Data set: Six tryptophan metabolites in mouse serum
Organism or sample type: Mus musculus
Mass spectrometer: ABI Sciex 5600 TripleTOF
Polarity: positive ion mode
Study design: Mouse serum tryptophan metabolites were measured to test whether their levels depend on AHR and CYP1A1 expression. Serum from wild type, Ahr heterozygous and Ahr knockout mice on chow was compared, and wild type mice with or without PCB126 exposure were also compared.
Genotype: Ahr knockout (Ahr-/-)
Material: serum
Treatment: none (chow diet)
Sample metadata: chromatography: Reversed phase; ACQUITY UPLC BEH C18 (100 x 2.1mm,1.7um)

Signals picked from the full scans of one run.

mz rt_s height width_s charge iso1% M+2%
473.3256 736 1.3e3 39 - - -
425.2149 738 1.1e5 10 1 25 -
403.2327 738 4.9e4 10 - - -
385.2226 738 9.4e3 10 - - -
253.1421 738 7.2e3 8 - - -
420.2592 738 6.6e3 16 - - -
397.1839 738 4.4e3 13 - - -
257.1742 738 3.5e3 10 - - -
365.1941 738 2.0e3 10 - - -
660.1666 738 1.5e3 18 1 47 -
817.5802 741 7.1e5 8 - - -
373.2735 741 3.8e5 10 1 26 -
355.2631 741 2.6e5 8 - - -
356.2664 741 1.4e5 13 - - -
431.2773 741 5.9e4 10 1 30 -
391.2845 741 3.4e4 10 1 24 3
834.6080 741 3.1e4 8 - - -
426.3217 741 2.2e4 10 1 24 -
454.3537 741 5.0e3 8 - - -
337.2523 741 4.4e3 13 - - -
836.6131 741 3.4e3 13 - - -
506.2405 741 2.0e3 10 - - -
480.2784 743 1.4e3 26 - - -
544.2653 743 1.4e3 31 - - -
465.2144 743 1.3e3 13 - - -
481.2420 746 1.7e3 18 - - -
325.1985 749 9.2e4 8 - - -
326.2020 749 3.7e4 8 - - -
303.2166 749 3.2e4 13 - - -
358.2817 749 2.2e4 8 - - -
536.3327 749 6.1e3 16 - - -
237.1472 749 2.3e3 16 - - -
558.3146 749 2.1e3 13 1 30 -
616.1768 751 7.0e4 10 1 45 8
469.2410 751 3.1e4 8 1 25 -
429.2481 751 9.6e3 8 1 22 -
482.2932 751 4.3e3 18 - - -
437.2151 751 2.6e3 10 - - -
464.2829 754 1.3e4 16 1 32 11
522.2853 754 3.1e3 18 1 43 -
